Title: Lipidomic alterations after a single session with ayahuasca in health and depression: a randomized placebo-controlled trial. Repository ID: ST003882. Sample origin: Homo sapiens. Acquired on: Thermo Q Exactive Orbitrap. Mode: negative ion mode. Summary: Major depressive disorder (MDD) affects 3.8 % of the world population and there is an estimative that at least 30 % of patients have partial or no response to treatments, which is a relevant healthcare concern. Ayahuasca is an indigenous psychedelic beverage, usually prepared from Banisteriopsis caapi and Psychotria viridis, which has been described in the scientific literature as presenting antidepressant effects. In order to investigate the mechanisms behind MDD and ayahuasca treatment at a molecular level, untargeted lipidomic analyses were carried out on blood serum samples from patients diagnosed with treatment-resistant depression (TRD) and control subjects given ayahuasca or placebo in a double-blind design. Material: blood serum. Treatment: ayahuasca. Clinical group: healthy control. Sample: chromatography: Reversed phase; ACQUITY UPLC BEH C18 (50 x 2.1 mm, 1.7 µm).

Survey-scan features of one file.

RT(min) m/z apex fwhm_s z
13.25 198.9756 4.6e5 16 -
13.25 100.9336 3.9e5 18 -
13.25 301.0776 3.9e5 19 -
13.25 547.9900 3.0e5 17 -
13.25 496.9263 2.9e5 8 -
13.25 551.0323 2.6e5 10 -
13.25 341.1606 2.5e5 14 -
13.25 365.9562 2.4e5 10 -
13.25 207.0662 2.0e5 10 -
13.25 684.5971 1.7e5 5 -
13.26 274.9714 3.1e5 16 -
13.26 303.0400 2.8e5 12 -
13.26 547.3114 2.8e5 14 -
13.26 516.9348 2.7e5 10 -
13.26 307.9976 2.7e5 15 -
13.26 282.9759 2.5e5 11 -
13.26 199.0612 2.2e5 7 -
13.26 269.1395 2.1e5 6 -
13.26 523.3308 2.0e5 11 -
13.26 255.0876 2.0e5 4 -
13.26 937.8973 1.9e5 11 -
13.26 242.0282 1.9e5 12 -
13.26 440.9504 1.5e5 5 -
13.27 602.9740 3.6e5 10 -
13.27 483.0014 3.2e5 11 -
13.27 194.9887 2.8e5 11 -
13.27 364.9789 2.7e5 14 -
13.27 140.9720 2.6e5 29 -
13.27 231.1237 2.5e5 4 -
13.27 709.0209 2.4e5 9 -
13.27 376.9540 2.3e5 15 -
13.27 257.0521 2.1e5 16 -
13.27 417.2499 1.8e5 7 -
13.28 306.0266 3.6e5 18 -
13.28 385.0020 3.2e5 19 -
13.28 243.0875 2.8e5 49 -
13.28 141.0244 2.7e5 14 -
13.28 141.0612 2.3e5 35 -
13.28 241.1809 1.5e5 8 -
13.28 177.9818 1.5e5 7 -
13.29 225.9946 3.3e5 19 -
13.29 203.0093 3.0e5 14 -
13.29 342.9490 2.7e5 17 -
13.29 155.1077 2.3e5 6 -
13.29 144.1110 2.0e5 4 -
13.31 440.9650 4.7e5 16 -
13.31 425.0534 2.7e5 8 -
13.31 225.0382 2.4e5 10 -
13.31 141.0625 2.2e5 9 -
13.32 141.0214 4.0e5 38 -
13.32 318.9952 3.8e5 14 -
13.32 197.0819 3.0e5 6 -
13.32 613.0026 3.0e5 14 -
13.32 560.9888 2.6e5 14 -
13.32 522.9684 2.6e5 14 -
13.32 412.8962 1.9e5 12 -
13.32 616.3256 1.8e5 9 -
13.32 303.1452 1.8e5 5 -
13.32 315.0400 1.6e5 4 -
13.33 434.9322 4.6e5 16 -
13.33 373.0103 4.4e5 12 -
13.33 424.9524 3.1e5 14 -
13.33 314.9280 2.9e5 8 -
13.33 383.0142 2.7e5 25 -
13.33 529.0376 2.5e5 8 -
13.33 418.9687 2.3e5 12 -
13.33 260.9461 2.2e5 9 -
13.33 260.9815 2.0e5 13 -
13.33 413.2197 1.6e5 5 -
13.34 541.9729 4.2e5 11 -
13.34 209.0043 3.6e5 16 -
13.34 208.9348 3.3e5 17 -
13.34 129.9757 2.9e5 15 -
13.34 525.0187 2.9e5 15 -
13.34 623.9760 1.9e5 12 -
13.34 465.0174 1.7e5 5 -
13.36 434.9479 4.4e5 14 -
13.36 519.0309 3.9e5 6 -
13.36 516.9516 2.5e5 14 -
13.36 396.9311 2.5e5 9 -
13.36 412.9501 2.4e5 14 -
13.36 199.0611 2.4e5 4 -
13.36 183.0330 2.4e5 16 -
13.36 455.0138 2.2e5 9 -
13.36 215.1290 1.5e5 4 -
13.36 448.0372 1.5e5 6 -
13.37 285.9941 3.1e5 15 -
13.37 462.9690 3.1e5 9 -
13.37 255.9490 2.6e5 17 -
13.37 678.9576 2.0e5 6 -
13.37 422.9907 1.9e5 4 -
13.37 454.9418 1.7e5 5 -
13.37 674.9256 1.7e5 6 -
13.38 237.9926 4.4e5 14 -
13.38 238.9895 3.9e5 16 -
13.38 258.9842 3.8e5 24 -
13.38 434.9809 1.8e5 4 -
13.39 213.0769 3.5e5 29 -
13.39 510.9669 2.9e5 6 -
13.39 351.0160 2.9e5 11 -
13.39 189.0074 2.8e5 13 -
13.39 510.9176 2.8e5 10 -
13.39 580.9692 2.6e5 13 -
13.39 270.9748 2.5e5 7 -
13.39 576.9486 2.4e5 11 -
13.39 328.8846 2.4e5 7 -
13.39 500.9389 2.3e5 7 -
13.39 352.9780 2.0e5 7 -
13.39 692.9978 1.8e5 5 -
13.39 457.2455 1.7e5 6 -
13.40 309.0319 4.5e5 25 -
13.40 217.0905 4.1e5 5 -
13.40 650.9511 4.0e5 10 -
13.40 178.9430 3.8e5 17 -
13.40 498.9661 2.7e5 11 -
13.40 264.1606 2.5e5 14 -
13.40 433.0191 2.5e5 11 -
13.40 206.9804 2.5e5 15 -
13.40 256.9460 2.2e5 9 -
13.40 346.0012 2.0e5 12 -
13.42 688.9887 3.7e5 15 -
13.42 141.0113 3.7e5 10 -
13.42 231.0873 3.5e5 84 -
13.42 508.9368 3.2e5 13 -
13.42 584.9913 2.6e5 9 -
13.42 535.9565 2.5e5 7 -
13.42 204.9935 2.4e5 8 -
13.42 401.9996 2.1e5 12 -
13.42 198.1135 1.9e5 25 -
13.42 346.9960 1.6e5 6 -
13.43 682.9720 4.5e5 9 -
13.43 558.9871 4.0e5 14 -
13.43 205.9619 3.1e5 17 -
13.43 592.9206 2.4e5 8 -
13.43 764.9749 2.2e5 7 -
13.44 314.9801 4.2e5 26 -
13.44 754.9372 4.1e5 12 -
13.44 174.9924 4.0e5 24 -
13.44 610.9949 3.5e5 10 -
13.44 336.9667 3.4e5 17 -
13.44 738.9601 2.8e5 11 -
13.44 542.9913 2.7e5 18 -
13.44 380.0048 2.6e5 7 -
13.44 785.0071 2.6e5 19 -
13.44 196.9516 2.2e5 17 -
13.44 539.3465 1.5e5 7 -
13.45 590.9393 4.3e5 7 -
13.45 416.9734 3.7e5 13 -
13.45 509.0054 3.1e5 14 -
13.45 188.0105 2.7e5 12 -
13.45 157.0356 2.5e5 16 -
13.45 122.0611 1.8e5 8 -
13.45 393.1696 1.7e5 3 -
13.45 127.9965 1.7e5 14 -
13.45 687.0274 1.4e5 9 -
13.47 672.9354 4.4e5 12 -
13.47 443.0153 4.3e5 12 -
13.47 748.9197 4.1e5 9 -
13.47 518.9655 3.4e5 13 -
13.47 552.9703 3.4e5 10 -
13.47 217.0200 3.2e5 15 -
13.47 363.0074 3.1e5 16 -
13.47 630.9580 2.5e5 11 -
13.47 657.9583 2.3e5 8 -
13.47 285.1347 1.7e5 13 -
13.47 352.9182 1.4e5 10 -
13.48 361.9895 4.0e5 20 -
13.48 832.9122 2.9e5 10 -
13.48 779.9941 2.8e5 13 -
13.48 502.9884 2.4e5 11 -
13.48 750.9081 2.4e5 9 -
13.48 139.0070 2.0e5 12 -
13.48 345.1920 1.5e5 8 -
13.49 756.9960 4.7e5 11 -
13.49 472.9692 4.4e5 11 -
13.49 221.9993 3.8e5 12 -
13.49 536.9744 3.7e5 10 -
13.49 636.9746 3.0e5 15 -
13.49 276.9311 2.9e5 8 -
13.49 461.2397 1.4e5 14 -
13.50 860.9932 2.7e5 10 -
13.50 536.2714 2.1e5 9 -
13.50 451.2110 2.0e5 8 -
13.50 552.2663 2.0e5 12 -
13.50 375.2024 1.8e5 15 -
13.50 230.0281 1.8e5 6 -
13.50 407.1848 1.5e5 7 -
13.50 525.2469 1.5e5 7 -
13.50 156.0012 1.5e5 5 -
13.51 814.9434 2.8e5 10 -
13.51 502.0283 2.7e5 9 -
13.51 409.1635 2.6e5 7 -
13.51 197.9631 2.2e5 16 -
13.51 683.5943 1.8e5 13 -
13.51 421.0508 1.8e5 13 -
13.51 361.2233 1.6e5 13 -
13.51 763.0124 1.6e5 4 -
13.51 377.9886 1.4e5 6 -
13.53 219.9990 3.2e5 17 -
13.53 125.8997 2.2e5 7 -
13.53 317.1968 1.9e5 16 -
13.53 367.1527 1.8e5 5 -
13.54 264.9461 4.6e5 18 -
13.54 697.9907 4.5e5 11 -
13.54 519.0017 4.5e5 18 -
13.54 618.9771 3.0e5 13 -
13.54 189.9795 2.7e5 15 -
13.54 125.0971 2.4e5 9 -
13.54 331.1764 2.3e5 10 -
13.54 257.0519 2.0e5 13 -
13.54 415.1970 2.0e5 10 -
13.54 382.9817 1.5e5 12 -
13.54 155.9467 1.3e5 10 -
13.55 333.1556 2.5e5 10 -
13.55 467.3145 2.1e5 7 -
13.55 433.2078 2.1e5 12 -
13.55 379.9885 2.0e5 12 -
13.55 419.2286 1.9e5 10 -
13.55 449.0975 1.7e5 19 -
13.55 183.0330 1.2e5 7 -
13.55 377.2178 1.1e5 7 -
13.56 489.2703 2.8e5 13 -
13.56 327.1809 2.3e5 6 -
13.56 359.2077 2.1e5 11 -
13.56 473.2753 2.1e5 14 -
13.56 433.2443 1.9e5 9 -
13.56 371.2074 1.8e5 14 -
13.56 117.0557 1.8e5 21 -
13.56 213.1135 1.7e5 13 -
13.56 393.1687 1.6e5 11 -
13.56 533.2965 1.3e5 7 -
13.56 122.0329 1.2e5 4 -
13.58 459.2599 2.6e5 11 -
13.58 131.0713 2.4e5 10 -
13.58 243.1601 2.1e5 18 -
13.58 429.2128 1.5e5 11 -
13.58 505.2651 1.5e5 9 -
13.58 353.1374 1.4e5 7 -
13.58 327.1450 1.4e5 12 -
13.59 234.9757 3.2e5 13 -
13.59 227.0352 1.6e5 5 -
13.59 547.3128 1.6e5 4 -
13.59 447.2235 1.4e5 4 -
13.59 172.1060 1.1e5 10 -
13.60 363.2027 2.1e5 10 -
13.60 475.2552 1.9e5 10 -
13.60 594.3131 1.5e5 10 -
13.60 236.9715 1.4e5 5 -
13.60 390.3123 1.4e5 10 -
13.60 403.2701 1.2e5 8 -
13.61 503.2861 1.9e5 13 -
13.61 379.1977 1.8e5 7 -
13.61 188.0051 1.4e5 9 -
13.61 158.9888 1.1e5 8 -
13.61 407.1849 9.9e4 8 -
13.62 216.9817 2.0e5 8 -
13.62 371.1712 1.9e5 9 -
13.62 478.2295 1.5e5 9 -
13.62 289.1293 1.4e5 10 -
13.64 141.0111 3.5e5 14 -
13.64 140.9732 1.7e5 24 -
13.64 285.1344 1.0e5 5 -
13.64 209.0042 1.0e5 13 -
13.65 125.8999 2.0e5 7 -
13.65 606.9862 1.2e5 7 -
13.66 785.0073 1.6e5 5 -
13.66 141.0625 1.6e5 9 -
13.66 383.9840 9.2e4 4 -
13.67 217.0859 3.2e5 6 -
13.67 187.0976 2.4e5 10 -
13.67 860.9927 1.4e5 5 -
13.67 391.1978 8.6e4 6 -
13.67 128.0046 7.7e4 9 -
13.69 136.8630 3.5e5 10 -
13.69 113.0244 1.1e5 9 -
13.69 357.1552 1.0e5 4 -
13.69 383.0144 1.0e5 6 -
13.70 247.0134 2.0e5 11 -
13.70 339.3267 1.1e5 10 -
13.70 253.1444 1.0e5 13 -
13.70 409.1631 9.9e4 6 -
13.70 224.0232 9.6e4 9 -
13.70 345.1917 8.3e4 6 -
13.70 212.1291 8.0e4 10 -
13.71 141.0115 3.3e5 10 -
13.71 125.9002 2.9e5 7 -
13.71 303.1812 7.7e4 13 -
13.72 202.9969 2.6e5 13 -
13.72 204.9937 1.3e5 13 -
13.72 216.9677 7.8e4 5 -
13.73 540.3212 4.7e5 7 -
13.73 173.0817 2.5e5 6 -
13.73 174.0019 2.1e5 7 -
13.73 194.9888 8.2e4 3 -
13.75 592.9095 1.2e5 4 -
13.76 358.9344 3.7e5 5 -
13.76 117.0194 3.4e5 5 -
13.76 434.9200 2.9e5 4 -
13.76 516.9228 2.0e5 4 -
13.76 178.9506 1.7e5 4 -
13.77 352.9171 3.7e5 6 -
13.77 178.9631 2.8e5 7 -
13.77 282.9481 2.2e5 4 -
13.77 440.9370 1.5e5 4 -
13.78 256.9456 9.8e4 8 -
13.78 260.8734 7.8e4 5 -
13.78 374.9085 7.7e4 5 -
13.78 336.8593 7.5e4 5 -
13.80 216.9094 1.4e5 4 -
13.80 221.8002 1.3e5 9 -
13.80 292.9050 8.2e4 5 -
13.80 415.1972 7.4e4 5 -
13.81 147.9629 1.1e5 9 -
13.81 225.7957 1.1e5 8 -
13.81 214.8328 7.2e4 8 -
13.83 146.9719 8.9e4 7 -
13.85 125.9001 1.5e5 4 -
13.85 269.1396 7.8e4 10 -
